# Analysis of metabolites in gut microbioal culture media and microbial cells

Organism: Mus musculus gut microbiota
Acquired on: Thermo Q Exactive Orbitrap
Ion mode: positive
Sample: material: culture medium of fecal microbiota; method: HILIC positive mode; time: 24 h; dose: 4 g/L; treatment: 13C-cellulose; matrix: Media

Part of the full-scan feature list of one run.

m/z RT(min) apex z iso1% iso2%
251.1497 2.49 1.2e8 1 14 1
169.0970 2.49 4.2e7 1 10 -
238.0988 2.49 3.7e7 1 14 33
228.1340 2.49 1.7e7 1 10 -
211.1075 2.49 7.2e6 1 13 -
201.1231 2.49 6.1e6 1 11 -
255.1446 2.51 1.5e7 1 13 -
238.1181 2.51 1.3e7 1 11 -
156.1382 2.51 9.2e6 1 14 -
141.0657 2.54 2.0e8 - - -
199.1074 2.54 3.5e7 1 10 -
235.1185 2.59 1.8e8 1 12 1
144.0476 2.59 5.8e7 1 7 4
155.0813 2.59 1.8e7 1 6 -
74.0971 2.59 1.2e7 - - -
114.0915 2.59 8.7e6 1 8 -
237.1341 2.59 8.5e6 1 12 -
212.0948 2.59 7.6e6 1 10 -
141.0657 2.61 3.1e8 1 7 -
123.0553 2.61 8.6e7 1 6 -
185.0918 2.61 2.3e7 1 8 -
167.0925 2.61 1.3e7 1 7 -
100.0760 2.61 6.5e6 - - -
212.1026 2.66 6.9e6 1 10 -
74.0971 2.78 1.9e7 - - -
89.1078 2.78 1.4e7 - - -
142.0691 2.78 1.2e7 - - -
166.0861 2.85 1.0e8 1 10 -
120.0809 2.85 5.4e7 1 9 -
86.0969 3.04 2.0e7 - - -
74.0971 3.09 2.6e7 - - -
72.0815 3.11 1.1e7 - - -
141.0656 3.16 1.3e7 - - -
169.0969 3.35 5.8e6 - - -
74.0971 3.44 3.2e7 - - -
350.3480 3.59 1.0e7 1 3 -
287.2798 3.61 5.2e7 - - -
436.3846 3.61 1.9e7 1 7 1
305.2903 3.61 1.8e7 - - -
268.2660 3.61 1.6e7 - - -
